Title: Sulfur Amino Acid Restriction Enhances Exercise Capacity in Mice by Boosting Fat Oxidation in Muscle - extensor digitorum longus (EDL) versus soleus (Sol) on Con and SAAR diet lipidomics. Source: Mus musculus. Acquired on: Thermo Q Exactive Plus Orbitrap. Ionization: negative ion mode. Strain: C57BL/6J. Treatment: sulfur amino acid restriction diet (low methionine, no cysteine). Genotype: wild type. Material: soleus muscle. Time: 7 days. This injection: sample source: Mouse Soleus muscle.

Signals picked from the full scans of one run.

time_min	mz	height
13.04	720.295	2.0e5
13.06	430.333	1.1e6
13.06	776.546	7.0e5
13.06	535.509	6.6e5
13.06	765.610	3.9e5
13.06	623.562	3.2e5
13.06	710.266	2.5e5
13.06	381.337	1.6e5
13.09	537.380	9.7e5
13.09	745.609	5.5e5
13.09	685.396	3.1e5
13.09	803.654	2.1e5
13.09	947.911	1.7e5
13.09	796.549	1.5e5
13.09	671.416	1.5e5
13.09	709.528	1.5e5
13.11	461.364	1.0e6
13.11	521.385	9.9e5
13.11	709.647	9.8e5
13.11	737.538	9.2e5
13.11	510.395	5.6e5
13.11	777.632	5.3e5
13.11	839.519	3.1e5
13.11	797.534	2.9e5
13.11	739.407	2.7e5
13.11	787.657	2.6e5
13.11	282.280	2.4e5
13.11	621.583	2.2e5
13.11	902.554	2.2e5
13.11	663.639	2.0e5
13.11	790.632	2.0e5
13.11	426.060	1.9e5
13.11	975.818	1.7e5
13.11	753.673	1.6e5
13.11	867.596	1.6e5
13.13	760.913	3.6e5
13.13	732.295	3.5e5
13.13	605.551	3.3e5
13.13	808.491	3.0e5
13.13	424.062	2.8e5
13.13	748.570	2.5e5
13.13	861.755	2.1e5
13.13	347.153	1.7e5
13.13	989.832	1.4e5
13.16	944.563	9.5e5
13.16	686.478	5.9e5
13.16	826.537	2.2e5
13.16	866.573	2.2e5
13.16	863.356	1.9e5
13.16	533.421	1.8e5
13.16	653.572	1.7e5
13.16	567.282	1.5e5
13.18	655.421	1.2e6
13.18	975.944	1.1e6
13.18	838.516	6.5e5
13.18	519.478	6.1e5
13.18	808.550	5.7e5
13.18	794.534	5.0e5
13.18	825.631	5.0e5
13.18	551.541	4.5e5
13.18	588.478	4.3e5
13.18	487.262	3.0e5
13.18	600.331	2.9e5
13.18	939.849	2.9e5
13.18	771.626	2.6e5
13.18	284.259	2.6e5
13.18	770.534	2.5e5
13.18	389.308	2.3e5
13.18	693.604	2.0e5
13.18	648.248	2.0e5
13.18	831.558	1.4e5
13.18	865.671	1.4e5
13.18	448.244	1.3e5
13.20	924.573	1.1e6
13.20	683.607	6.5e5
13.20	967.879	5.2e5
13.20	787.620	4.6e5
13.20	981.768	3.9e5
13.20	841.599	3.5e5
13.20	807.630	2.9e5
13.20	992.942	2.6e5
13.20	991.938	2.6e5
13.20	918.586	2.6e5
13.20	567.536	2.5e5
13.20	745.957	2.5e5
13.20	801.637	2.4e5
13.20	407.283	2.0e5
13.20	818.609	1.6e5
13.20	375.309	1.3e5
13.20	841.519	1.3e5
13.23	860.544	9.7e5
13.23	750.305	7.6e5
13.23	639.443	5.7e5
13.23	949.766	4.2e5
13.23	645.581	3.0e5
13.23	710.478	2.3e5
13.23	612.272	1.9e5
13.23	488.257	1.7e5
13.23	977.796	1.6e5
13.25	654.304	3.2e5
13.25	540.276	1.9e5
13.25	900.573	1.6e5
13.25	595.567	1.6e5
13.25	491.377	1.3e5
13.27	311.474	1.0e6
13.27	740.499	8.3e5
13.27	549.416	4.9e5
13.27	896.563	4.8e5
13.27	690.508	4.5e5
13.27	800.546	2.7e5
13.27	772.491	1.5e5
13.27	821.645	1.3e5
13.29	846.549	1.1e6
13.29	479.374	9.0e5
13.29	790.515	3.8e5
13.29	367.322	3.8e5
13.29	774.573	2.2e5
13.29	531.405	1.8e5
13.29	899.566	1.8e5
13.29	787.503	1.6e5
13.29	525.452	1.5e5
13.29	928.551	1.4e5
13.32	493.263	7.1e5
13.32	425.364	3.4e5
13.32	579.336	2.9e5
13.32	659.512	1.9e5
13.34	812.544	7.1e5
13.34	519.348	4.6e5
13.34	842.496	4.6e5
13.34	824.545	3.4e5
13.34	670.573	2.5e5
13.34	893.605	2.4e5
13.36	667.600	5.9e5
13.36	920.561	4.6e5
13.36	611.411	4.0e5
13.36	643.556	2.5e5
13.36	924.595	2.1e5
13.36	932.561	1.8e5
13.39	619.567	1.3e6
13.39	968.578	1.2e6
13.39	547.509	4.5e5
13.39	609.438	2.2e5
13.39	445.369	1.7e5
13.39	612.521	1.6e5
13.41	749.534	1.2e6
13.41	787.594	1.2e6
13.41	858.565	6.0e5
13.41	565.556	4.1e5
13.41	521.494	3.8e5
13.41	611.453	2.0e5
13.41	223.028	2.0e5
13.41	585.503	1.7e5
13.41	983.876	1.5e5
13.41	562.255	1.5e5
13.41	649.578	1.5e5
13.41	742.667	1.3e5
13.43	826.560	7.0e5
13.43	773.640	2.7e5
13.43	725.640	2.6e5
13.43	721.643	2.0e5
13.43	822.566	2.0e5
13.43	751.646	1.6e5
13.46	874.561	1.0e6
13.46	762.634	5.1e5
13.46	891.549	3.9e5
13.46	535.437	3.7e5
13.46	615.443	3.3e5
13.46	816.531	2.2e5
13.46	789.634	1.9e5
13.46	817.630	1.6e5
13.46	593.515	1.5e5
13.46	758.614	1.5e5
13.48	745.609	7.8e5
13.48	522.358	7.4e5
13.48	677.610	4.5e5
13.48	775.618	3.0e5
13.48	489.395	2.4e5
13.48	846.564	2.0e5
13.48	793.626	1.8e5
13.48	772.627	1.7e5
13.48	831.645	1.4e5
13.50	220.147	1.2e6
13.50	813.597	6.0e5
13.50	449.254	4.3e5
13.50	698.309	3.6e5
13.50	601.426	2.8e5
13.50	492.325	1.9e5
13.50	213.150	1.7e5
13.50	503.265	1.7e5
13.50	739.406	1.6e5
13.53	655.421	8.1e5
13.53	922.578	4.5e5
13.53	662.477	4.5e5
13.53	822.529	4.0e5
13.53	414.374	3.8e5
13.53	578.137	3.7e5
13.53	662.328	3.6e5
13.53	438.078	2.8e5
13.53	580.134	2.0e5
13.53	750.305	1.9e5
13.55	639.442	5.8e5
13.55	564.344	5.4e5
13.55	593.551	5.2e5
13.55	802.538	3.5e5
13.55	737.674	1.6e5
13.55	545.478	1.4e5
13.57	716.522	6.9e5
13.57	786.303	3.3e5
13.57	451.416	2.7e5
13.57	519.405	1.8e5
13.57	668.656	1.5e5
13.57	733.566	1.4e5
13.57	659.550	1.3e5
13.60	766.515	1.2e6
13.60	938.591	1.0e6
13.60	627.443	6.7e5
13.60	739.586	5.0e5
13.60	793.534	4.7e5
13.60	758.580	3.6e5
13.60	789.850	3.6e5
13.60	656.425	3.6e5
13.60	453.395	3.0e5
13.60	791.289	2.3e5
13.60	924.574	2.1e5
13.60	954.567	1.7e5
13.62	703.299	1.2e6
13.62	828.576	1.0e6
13.62	676.280	9.0e5
13.62	709.432	7.2e5
13.62	748.492	6.4e5
13.62	312.291	6.1e5
13.62	640.304	4.6e5
13.62	383.353	4.5e5
13.62	516.288	3.4e5
13.62	476.276	2.4e5
13.62	758.650	2.3e5
13.62	896.540	2.1e5
13.62	633.583	1.9e5
13.62	661.506	1.8e5
13.62	496.282	1.8e5
13.62	616.286	1.3e5
13.64	718.482	1.0e6
13.64	733.601	2.3e5
13.64	848.581	1.7e5
13.64	886.607	1.6e5
13.64	857.594	1.4e5
13.64	662.508	1.3e5
13.66	852.576	8.6e5
13.66	563.541	8.6e5
13.66	768.497	6.3e5
13.66	439.379	4.7e5
13.66	284.259	4.1e5
13.66	844.470	1.8e5
13.66	886.504	1.7e5
13.66	693.257	1.6e5
13.66	613.427	1.4e5
13.69	892.597	7.7e5
13.69	757.647	4.8e5
13.69	840.620	4.2e5
13.69	744.592	3.6e5
13.69	880.605	2.9e5
13.69	788.231	2.8e5
13.69	751.578	2.8e5
13.69	849.503	2.8e5
13.69	426.338	2.4e5
13.69	805.607	2.3e5
13.69	950.516	2.0e5
13.69	650.618	1.9e5
13.69	309.101	1.5e5
13.71	407.389	8.1e5
13.71	785.805	5.6e5
13.71	532.379	5.0e5
13.71	734.311	4.4e5
13.71	707.620	3.7e5
13.71	467.447	2.1e5
13.71	803.614	1.6e5
13.73	326.270	2.7e5
13.73	568.495	2.3e5
13.73	559.437	1.8e5
13.73	509.294	1.7e5
13.76	679.625	6.2e5
13.76	533.421	5.2e5
13.76	748.550	1.9e5
13.76	982.653	1.8e5
13.76	952.584	1.7e5
13.76	679.982	1.5e5
13.76	966.622	1.5e5
13.78	522.358	1.1e6
13.78	971.626	2.2e5
13.78	694.483	2.0e5
13.78	216.273	1.3e5
13.80	972.630	2.2e5
13.80	446.328	2.2e5
13.80	670.482	1.9e5
13.80	867.412	1.7e5
13.80	637.541	1.7e5
13.80	696.633	1.4e5
13.80	551.504	1.4e5
13.83	292.025	2.8e5
13.83	465.358	1.7e5
13.83	565.520	1.4e5
13.83	894.585	1.3e5
13.85	801.564	3.5e5
13.85	291.989	1.5e5
13.87	715.599	1.2e6
13.87	341.270	3.7e5
13.87	683.595	2.0e5
13.90	709.647	4.8e5
13.90	593.442	4.1e5
13.90	872.580	3.1e5
13.90	535.401	2.1e5
13.90	818.333	1.9e5
13.92	607.566	5.6e5
13.92	955.844	4.6e5
13.92	826.561	4.1e5
13.92	692.324	3.5e5
13.92	497.285	1.8e5
13.92	281.176	1.5e5
13.94	725.641	1.2e6
13.94	220.147	1.0e6
13.94	867.550	8.4e5
13.94	751.696	8.0e5
13.94	775.619	7.8e5
13.94	802.563	7.3e5
13.94	902.591	7.2e5
13.94	983.875	7.1e5
13.94	513.489	7.0e5
13.94	337.236	6.2e5
13.94	750.510	5.9e5
13.94	773.640	5.8e5
13.94	789.637	5.8e5
13.94	967.882	5.7e5
13.94	800.525	5.7e5
13.94	822.565	5.6e5
13.94	898.577	5.1e5
13.94	726.508	5.1e5
13.94	939.850	4.8e5
13.94	437.342	4.7e5
13.94	798.604	4.6e5
13.94	787.656	4.3e5
13.94	693.640	4.3e5
13.94	439.358	4.3e5
13.94	752.274	4.3e5
13.94	705.642	4.2e5
13.94	719.652	4.0e5
13.94	242.176	3.9e5
13.94	487.328	3.7e5
13.94	449.254	3.7e5
13.94	234.976	3.2e5
13.94	757.611	3.0e5
13.94	477.249	3.0e5
13.94	791.413	2.9e5
13.94	801.639	2.7e5
13.94	285.207	2.7e5
13.94	603.440	2.6e5
13.94	691.625	2.5e5
13.94	737.672	2.5e5
13.94	465.431	2.5e5
13.94	793.694	2.3e5
13.94	215.092	2.1e5
13.94	313.238	2.0e5
13.94	507.478	2.0e5
13.94	503.411	2.0e5
13.94	689.646	2.0e5
13.94	553.483	1.8e5
13.94	495.442	1.8e5
13.94	509.457	1.7e5
13.94	337.311	1.7e5
13.94	981.859	1.7e5
13.94	537.489	1.7e5
13.94	834.568	1.7e5
13.94	525.248	1.6e5
13.94	777.696	1.6e5
13.94	231.087	1.6e5
13.94	565.556	1.6e5
13.94	803.651	1.6e5
13.94	765.659	1.6e5
13.94	722.642	1.5e5
13.94	742.482	1.5e5
13.94	395.243	1.5e5
13.94	805.690	1.4e5
13.94	819.708	1.4e5
13.96	489.356	1.3e6
13.96	265.148	1.1e6
13.96	395.389	1.0e6
13.96	665.609	8.5e5
13.96	997.866	8.4e5
13.96	691.557	7.8e5
13.96	830.568	7.3e5
13.96	365.267	7.1e5
13.96	712.490	6.6e5
13.96	421.405	6.5e5
13.96	435.202	6.2e5
13.96	754.666	5.7e5
13.96	647.598	5.5e5
13.96	649.615	5.4e5
13.96	594.510	5.3e5
13.96	780.558	5.0e5
13.96	787.620	4.8e5
13.96	533.384	4.7e5
